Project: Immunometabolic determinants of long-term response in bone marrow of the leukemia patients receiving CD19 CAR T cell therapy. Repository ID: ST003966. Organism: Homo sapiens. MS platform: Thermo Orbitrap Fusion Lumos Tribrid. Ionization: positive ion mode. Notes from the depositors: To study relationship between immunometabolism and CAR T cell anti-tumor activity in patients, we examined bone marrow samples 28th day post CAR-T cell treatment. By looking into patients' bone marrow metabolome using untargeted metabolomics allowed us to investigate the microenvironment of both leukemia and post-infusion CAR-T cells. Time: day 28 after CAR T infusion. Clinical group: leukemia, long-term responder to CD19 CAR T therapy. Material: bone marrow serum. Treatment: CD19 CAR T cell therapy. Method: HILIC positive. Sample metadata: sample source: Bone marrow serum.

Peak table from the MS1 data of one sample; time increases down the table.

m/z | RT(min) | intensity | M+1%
109.1012 | 6.10 | 5.0e5 | 10
155.1066 | 6.10 | 4.3e5 | -
118.0651 | 6.10 | 3.9e5 | 16
323.1715 | 6.10 | 3.2e5 | -
80.1310 | 6.11 | 4.0e5 | -
194.1153 | 6.11 | 3.6e5 | -
126.1364 | 6.12 | 5.9e5 | 9
361.2736 | 6.13 | 5.4e5 | 23
603.2929 | 6.13 | 5.0e5 | 39
621.3030 | 6.13 | 3.1e5 | 27
117.1135 | 6.13 | 1.6e5 | -
199.1012 | 6.16 | 6.1e5 | 10
80.1310 | 6.16 | 4.6e5 | -
182.0747 | 6.16 | 2.0e5 | 15
126.1364 | 6.16 | 6.6e5 | -
246.1238 | 6.16 | 6.5e5 | 13
106.0862 | 6.16 | 5.9e5 | -
378.1459 | 6.16 | 4.6e5 | 20
337.2738 | 6.16 | 2.8e5 | 26
579.2925 | 6.16 | 2.1e5 | -
287.1004 | 6.17 | 7.8e5 | -
130.0499 | 6.17 | 5.9e5 | -
323.1715 | 6.17 | 3.2e5 | -
152.0707 | 6.17 | 2.9e5 | -
84.0444 | 6.17 | 2.2e5 | -
438.2979 | 6.17 | 2.2e5 | -
244.1545 | 6.18 | 5.2e5 | -
533.2546 | 6.18 | 2.7e5 | -
283.0078 | 6.18 | 2.5e5 | -
285.0058 | 6.18 | 2.4e5 | -
83.0604 | 6.19 | 8.2e5 | -
280.1366 | 6.19 | 1.6e5 | -
531.3168 | 6.20 | 2.4e5 | -
146.1176 | 6.21 | 3.9e5 | -
89.0709 | 6.21 | 3.9e5 | -
156.9840 | 6.21 | 2.4e5 | -
152.0473 | 6.21 | 2.0e5 | -
104.1070 | 6.22 | 1.8e6 | -
304.1294 | 6.22 | 4.8e5 | -
101.0709 | 6.22 | 3.7e5 | -
100.1120 | 6.22 | 3.1e5 | -
267.1338 | 6.22 | 2.2e5 | -
166.0862 | 6.23 | 4.9e5 | -
111.0553 | 6.23 | 4.5e5 | -
113.0458 | 6.23 | 1.9e5 | -
112.0505 | 6.24 | 5.3e5 | -
244.0928 | 6.24 | 3.6e5 | -
88.0505 | 6.24 | 2.6e5 | -
99.0665 | 6.24 | 2.4e5 | -
266.0748 | 6.24 | 2.1e5 | -
299.1392 | 6.25 | 9.4e5 | 21
134.1175 | 6.25 | 3.9e5 | -
157.9746 | 6.25 | 2.6e5 | -
199.0012 | 6.26 | 1.1e6 | -
532.2514 | 6.26 | 6.9e5 | -
200.9966 | 6.26 | 4.4e5 | -
85.0284 | 6.26 | 4.1e5 | -
444.3795 | 6.26 | 3.1e5 | 24
158.0125 | 6.26 | 2.3e5 | -
223.1177 | 6.26 | 2.3e5 | -
253.1046 | 6.26 | 1.8e5 | -
245.0996 | 6.26 | 1.7e5 | -
264.1267 | 6.28 | 4.0e5 | -
105.0658 | 6.28 | 3.3e5 | -
103.0865 | 6.28 | 2.5e5 | -
414.3003 | 6.28 | 2.3e5 | -
279.0934 | 6.28 | 5.9e5 | 21
120.1019 | 6.28 | 1.9e5 | -
125.1073 | 6.29 | 8.8e5 | -
124.0869 | 6.29 | 8.1e5 | -
89.0709 | 6.29 | 5.2e5 | -
115.0865 | 6.29 | 3.6e5 | -
211.1441 | 6.29 | 3.4e5 | 17
144.0656 | 6.29 | 2.7e5 | -
412.2847 | 6.29 | 2.2e5 | 27
402.1108 | 6.29 | 1.7e5 | -
245.0769 | 6.30 | 1.4e6 | 12
209.0557 | 6.30 | 6.4e5 | -
89.0345 | 6.30 | 4.8e5 | -
283.0328 | 6.30 | 2.6e5 | -
155.0451 | 6.30 | 2.5e5 | -
116.0818 | 6.30 | 2.3e5 | -
105.0659 | 6.31 | 6.8e5 | -
362.0888 | 6.31 | 5.9e5 | 17
142.0863 | 6.31 | 5.9e5 | -
88.0757 | 6.31 | 5.1e5 | -
207.1240 | 6.31 | 3.8e5 | -
289.0409 | 6.31 | 3.0e5 | -
87.0553 | 6.31 | 3.0e5 | -
115.0866 | 6.32 | 1.0e6 | 5
380.2560 | 6.32 | 8.5e5 | 21
245.9827 | 6.32 | 4.4e5 | -
264.2687 | 6.32 | 3.2e5 | 18
466.3161 | 6.32 | 1.9e5 | 29
238.1438 | 6.32 | 1.8e5 | -
402.2366 | 6.32 | 1.7e5 | -
278.1387 | 6.33 | 5.3e5 | 16
399.2506 | 6.33 | 4.6e5 | -
197.1284 | 6.33 | 4.0e5 | -
122.0963 | 6.33 | 3.4e5 | -
129.1022 | 6.33 | 3.3e5 | -
165.1134 | 6.33 | 2.0e5 | -
225.1599 | 6.33 | 1.9e5 | -
274.1650 | 6.33 | 1.8e5 | -
114.0662 | 6.34 | 3.9e5 | -
97.0760 | 6.34 | 3.2e5 | -
74.0600 | 6.34 | 3.0e5 | -
335.2793 | 6.34 | 1.7e5 | -
202.1802 | 6.34 | 1.6e5 | -
89.0709 | 6.35 | 8.3e5 | -
246.1085 | 6.35 | 3.9e5 | -
104.1070 | 6.36 | 1.1e6 | -
126.1364 | 6.36 | 6.2e5 | 9
377.1664 | 6.36 | 3.0e5 | -
204.0866 | 6.36 | 2.3e5 | -
308.2797 | 6.36 | 2.0e5 | -
125.1073 | 6.37 | 9.4e5 | -
83.0604 | 6.37 | 9.0e5 | 6
81.0447 | 6.37 | 4.2e5 | -
244.0793 | 6.38 | 6.1e5 | 9
378.2403 | 6.38 | 5.4e5 | 19
206.1400 | 6.38 | 5.0e5 | 10
448.1965 | 6.38 | 3.6e5 | 22
262.2531 | 6.38 | 1.9e5 | -
89.0345 | 6.39 | 1.2e6 | -
181.0285 | 6.39 | 8.6e5 | -
191.0849 | 6.39 | 7.0e5 | 8
80.9478 | 6.40 | 2.1e5 | -
223.1694 | 6.40 | 2.0e5 | -
76.0757 | 6.42 | 1.7e5 | -
139.1230 | 6.43 | 3.0e5 | -
130.1590 | 6.43 | 2.7e5 | -
217.1047 | 6.43 | 2.4e5 | -
216.1707 | 6.43 | 2.1e5 | -
140.0019 | 6.44 | 1.2e6 | 5
152.0706 | 6.44 | 3.4e5 | -
162.9070 | 6.44 | 2.9e5 | -
118.0649 | 6.45 | 8.7e5 | -
119.0680 | 6.45 | 4.1e5 | -
122.0873 | 6.46 | 1.4e6 | -
199.0012 | 6.46 | 1.0e6 | 8
104.0818 | 6.46 | 8.3e5 | -
296.1493 | 6.46 | 7.3e5 | 19
242.1001 | 6.46 | 2.4e5 | -
200.1281 | 6.47 | 1.8e6 | 10
132.0524 | 6.47 | 8.0e5 | -
150.0630 | 6.47 | 7.7e5 | 11
246.0908 | 6.47 | 5.7e5 | -
210.0501 | 6.47 | 4.6e5 | -
211.0535 | 6.47 | 4.6e5 | -
537.8789 | 6.47 | 3.2e5 | -
121.0785 | 6.47 | 3.1e5 | -
554.9052 | 6.47 | 2.3e5 | -
156.1131 | 6.47 | 2.1e5 | -
220.1180 | 6.47 | 2.0e5 | -
264.0543 | 6.47 | 2.0e5 | -
132.1017 | 6.48 | 5.8e5 | -
370.1154 | 6.48 | 5.2e5 | -
122.0811 | 6.48 | 4.5e5 | -
335.0455 | 6.48 | 3.6e5 | -
455.1372 | 6.48 | 3.6e5 | -
371.1188 | 6.48 | 3.3e5 | -
274.1649 | 6.48 | 2.5e5 | -
369.1120 | 6.48 | 1.9e5 | -
408.1795 | 6.48 | 1.9e5 | -
352.2243 | 6.48 | 1.6e5 | -
91.0542 | 6.49 | 9.2e5 | -
131.0491 | 6.49 | 6.7e5 | -
108.0524 | 6.49 | 6.2e5 | -
114.0662 | 6.49 | 4.5e5 | -
195.1128 | 6.49 | 3.9e5 | -
283.0305 | 6.49 | 2.6e5 | -
240.0802 | 6.49 | 2.5e5 | -
102.0464 | 6.49 | 2.2e5 | -
337.1428 | 6.49 | 2.1e5 | -
535.1944 | 6.49 | 1.9e5 | -
105.0697 | 6.49 | 1.8e5 | -
127.0978 | 6.49 | 1.7e5 | -
119.0685 | 6.50 | 1.8e6 | 7
221.0921 | 6.50 | 1.5e6 | 13
132.0807 | 6.50 | 1.1e6 | -
276.1806 | 6.50 | 9.3e5 | 17
149.0597 | 6.50 | 7.1e5 | -
145.0759 | 6.50 | 6.4e5 | -
107.0491 | 6.50 | 6.2e5 | -
92.0575 | 6.50 | 5.9e5 | -
336.0488 | 6.50 | 5.2e5 | -
206.0946 | 6.50 | 3.8e5 | -
168.0863 | 6.50 | 3.5e5 | -
142.0651 | 6.50 | 3.2e5 | -
409.1267 | 6.50 | 2.6e5 | -
388.0882 | 6.50 | 2.3e5 | -
265.0574 | 6.50 | 2.2e5 | -
191.0896 | 6.50 | 2.1e5 | -
408.1233 | 6.50 | 2.1e5 | -
159.9701 | 6.50 | 1.8e5 | -
218.0924 | 6.51 | 1.4e6 | 13
249.0610 | 6.51 | 1.1e6 | 13
170.0599 | 6.51 | 8.7e5 | 13
409.1869 | 6.51 | 8.4e5 | -
130.0651 | 6.51 | 5.5e5 | -
259.0495 | 6.51 | 4.7e5 | -
143.0728 | 6.51 | 4.6e5 | -
117.0572 | 6.51 | 4.5e5 | -
151.0965 | 6.51 | 4.2e5 | -
145.0841 | 6.51 | 4.0e5 | -
308.1477 | 6.51 | 3.4e5 | -
496.3397 | 6.51 | 2.5e5 | -
115.0541 | 6.51 | 2.3e5 | -
332.1688 | 6.51 | 2.2e5 | -
178.2906 | 6.51 | 2.2e5 | -
157.0760 | 6.51 | 2.1e5 | -
307.1441 | 6.51 | 2.1e5 | -
431.1679 | 6.51 | 2.1e5 | -
158.0839 | 6.51 | 1.6e5 | -
130.0861 | 6.52 | 1.0e6 | -
219.0764 | 6.52 | 2.5e5 | -
160.0756 | 6.52 | 2.0e5 | -
163.0536 | 6.53 | 9.3e5 | -
145.0760 | 6.53 | 5.9e5 | -
446.1366 | 6.53 | 3.2e5 | -
348.9866 | 6.53 | 2.0e5 | -
204.0197 | 6.53 | 1.7e5 | -
200.0230 | 6.54 | 2.5e5 | -
230.1864 | 6.55 | 3.4e5 | -
229.0038 | 6.55 | 2.0e5 | -
167.0739 | 6.55 | 1.8e5 | -
248.0427 | 6.56 | 2.8e5 | -
285.0944 | 6.56 | 1.7e5 | -
94.0651 | 6.57 | 5.7e5 | -
192.0655 | 6.57 | 1.5e6 | 10
202.1186 | 6.57 | 8.2e5 | 12
89.0345 | 6.57 | 5.9e5 | -
136.0756 | 6.57 | 5.3e5 | -
301.0615 | 6.57 | 3.7e5 | 28
177.0692 | 6.57 | 2.8e5 | -
116.0706 | 6.57 | 2.6e5 | -
279.0840 | 6.57 | 2.5e5 | -
121.1574 | 6.57 | 2.3e5 | -
228.1959 | 6.57 | 2.2e5 | -
260.0532 | 6.57 | 2.1e5 | -
233.0633 | 6.57 | 1.7e5 | -
231.0741 | 6.58 | 9.2e5 | -
80.1309 | 6.58 | 6.4e5 | -
253.0560 | 6.58 | 4.7e5 | -
166.1568 | 6.58 | 3.4e5 | -
202.1550 | 6.58 | 3.2e5 | -
247.0480 | 6.58 | 2.5e5 | -
120.0443 | 6.58 | 1.6e5 | -
219.0266 | 6.59 | 4.4e5 | -
189.1450 | 6.59 | 2.3e5 | -
230.1390 | 6.60 | 3.1e5 | -
178.0863 | 6.60 | 2.2e5 | -
258.1084 | 6.60 | 2.2e5 | -
158.0672 | 6.60 | 1.8e5 | -
180.0491 | 6.60 | 1.7e5 | -
177.1347 | 6.61 | 4.8e5 | -
126.0661 | 6.61 | 3.1e5 | -
445.1774 | 6.61 | 2.0e5 | -
152.0566 | 6.61 | 1.9e5 | -
118.0828 | 6.62 | 1.4e6 | -
302.1963 | 6.62 | 5.8e5 | 19
85.0284 | 6.62 | 5.7e5 | -
291.2532 | 6.62 | 2.3e5 | -
220.1809 | 6.62 | 2.1e5 | -
284.0990 | 6.62 | 2.0e5 | -
219.1366 | 6.62 | 1.8e5 | -
118.0941 | 6.63 | 8.3e5 | -
112.0617 | 6.63 | 4.7e5 | -
240.1208 | 6.63 | 4.2e5 | -
287.0458 | 6.63 | 2.0e5 | -
184.0903 | 6.64 | 1.9e6 | 8
156.0421 | 6.64 | 1.1e6 | -
162.1237 | 6.64 | 3.1e5 | -
169.0667 | 6.64 | 2.7e5 | -
199.1012 | 6.64 | 2.4e5 | -
301.1693 | 6.64 | 1.8e5 | -
257.1473 | 6.66 | 1.6e6 | 8
235.1654 | 6.66 | 1.5e6 | 14
126.1025 | 6.66 | 1.4e6 | -
119.0830 | 6.66 | 9.4e5 | -
263.1391 | 6.66 | 3.4e5 | -
178.2884 | 6.66 | 2.8e5 | -
109.0760 | 6.67 | 4.6e5 | -
102.0549 | 6.67 | 1.7e5 | -
131.1177 | 6.68 | 6.1e5 | 12
217.1047 | 6.68 | 4.5e5 | -
352.3058 | 6.68 | 1.8e5 | -
89.0345 | 6.69 | 1.1e6 | -
125.1073 | 6.69 | 9.2e5 | -
245.0370 | 6.69 | 3.0e5 | -
131.1179 | 6.70 | 1.1e6 | 7
265.1118 | 6.70 | 6.6e5 | 13
114.0914 | 6.70 | 4.2e5 | -
104.9923 | 6.70 | 2.6e5 | -
75.0552 | 6.70 | 2.1e5 | -
260.1493 | 6.71 | 7.5e5 | 16
126.1364 | 6.71 | 6.7e5 | -
306.0810 | 6.71 | 2.7e5 | -
80.9478 | 6.71 | 2.6e5 | -
102.0913 | 6.71 | 2.5e5 | -
122.0712 | 6.71 | 2.1e5 | -
196.0717 | 6.71 | 1.7e5 | -
381.1056 | 6.72 | 6.8e5 | 19
240.1020 | 6.72 | 5.0e5 | 20
330.0713 | 6.72 | 2.5e5 | -
113.0822 | 6.72 | 2.5e5 | -
403.0875 | 6.72 | 2.3e5 | -
397.0796 | 6.72 | 2.2e5 | -
87.0997 | 6.73 | 7.9e5 | -
118.1225 | 6.73 | 7.6e5 | -
130.0975 | 6.73 | 5.3e5 | -
132.1059 | 6.73 | 5.2e5 | -
308.0893 | 6.73 | 3.1e5 | 23
148.0968 | 6.73 | 2.9e5 | -
108.0477 | 6.73 | 2.8e5 | -
269.0809 | 6.73 | 1.6e5 | -
179.0048 | 6.73 | 1.6e5 | -
223.1078 | 6.74 | 1.6e6 | 12
203.0526 | 6.74 | 1.3e6 | 6
359.1244 | 6.74 | 3.0e5 | -
231.0840 | 6.74 | 1.8e5 | -
344.2067 | 6.75 | 2.5e5 | -
248.0428 | 6.75 | 2.5e5 | -
116.0819 | 6.75 | 1.7e5 | -
140.0019 | 6.76 | 1.7e6 | -
176.0658 | 6.76 | 7.3e5 | -
252.0197 | 6.76 | 6.3e5 | 9
121.0841 | 6.76 | 5.8e5 | -
145.0760 | 6.76 | 5.0e5 | 12
228.0198 | 6.76 | 4.8e5 | -
301.0614 | 6.76 | 3.8e5 | -
80.0495 | 6.76 | 3.3e5 | -
294.1338 | 6.76 | 2.9e5 | -
111.0553 | 6.76 | 2.9e5 | -
430.1614 | 6.76 | 1.9e5 | -
226.1803 | 6.76 | 1.8e5 | -
279.0387 | 6.76 | 1.8e5 | -
181.0285 | 6.77 | 9.8e5 | -
122.0811 | 6.77 | 6.5e5 | -
126.1365 | 6.77 | 6.2e5 | -
218.0925 | 6.77 | 6.1e5 | 11
135.0552 | 6.77 | 5.4e5 | -
163.0536 | 6.77 | 5.1e5 | -
112.0618 | 6.77 | 5.0e5 | -
75.0553 | 6.77 | 4.9e5 | -
111.0165 | 6.77 | 4.5e5 | -
162.9070 | 6.77 | 3.9e5 | -
210.9931 | 6.77 | 3.7e5 | -
203.0815 | 6.77 | 3.5e5 | -
266.1387 | 6.77 | 2.8e5 | -
91.0502 | 6.77 | 2.8e5 | -
139.9879 | 6.77 | 2.7e5 | -
100.0869 | 6.77 | 2.4e5 | -
152.0706 | 6.77 | 1.9e5 | -
180.9785 | 6.77 | 1.7e5 | -
407.1381 | 6.77 | 1.7e5 | -
199.0012 | 6.78 | 1.3e6 | 7
88.0757 | 6.78 | 5.4e5 | -
98.0964 | 6.78 | 2.9e5 | -
158.0124 | 6.78 | 2.3e5 | -
72.0807 | 6.78 | 2.2e5 | -
99.0553 | 6.78 | 2.1e5 | -
225.2075 | 6.78 | 1.9e5 | -
74.0964 | 6.79 | 1.3e6 | 6
125.1073 | 6.79 | 9.2e5 | -
98.0712 | 6.79 | 3.1e5 | -
200.0230 | 6.79 | 2.9e5 | -
157.9746 | 6.79 | 2.8e5 | -
128.0818 | 6.79 | 1.6e5 | -
107.0603 | 6.79 | 1.6e5 | -
130.0975 | 6.79 | 9.3e5 | -
237.0870 | 6.79 | 2.2e5 | -
112.0869 | 6.79 | 1.8e5 | -
94.9296 | 6.81 | 1.4e6 | -
392.9063 | 6.81 | 8.5e5 | -
294.9297 | 6.81 | 7.9e5 | -
182.8883 | 6.81 | 7.3e5 | -
305.9908 | 6.81 | 7.2e5 | -
158.0403 | 6.81 | 5.6e5 | -
232.8110 | 6.81 | 5.5e5 | -
80.1310 | 6.81 | 5.1e5 | -
184.8858 | 6.81 | 4.8e5 | -
243.0015 | 6.81 | 4.0e5 | -
343.2243 | 6.81 | 3.5e5 | -
424.2827 | 6.81 | 3.3e5 | -
241.9979 | 6.81 | 3.0e5 | -
96.0556 | 6.81 | 2.6e5 | -
373.2349 | 6.81 | 2.5e5 | -
192.9666 | 6.81 | 2.4e5 | -
332.0898 | 6.81 | 2.1e5 | -
96.9272 | 6.81 | 1.8e5 | -
357.2403 | 6.81 | 1.7e5 | -
318.9185 | 6.82 | 1.7e6 | -
512.8739 | 6.82 | 1.2e6 | -
114.8929 | 6.82 | 8.3e5 | -
403.9678 | 6.82 | 6.5e5 | -
406.8271 | 6.82 | 4.1e5 | -
210.8728 | 6.82 | 3.1e5 | -
314.8983 | 6.82 | 2.1e5 | -
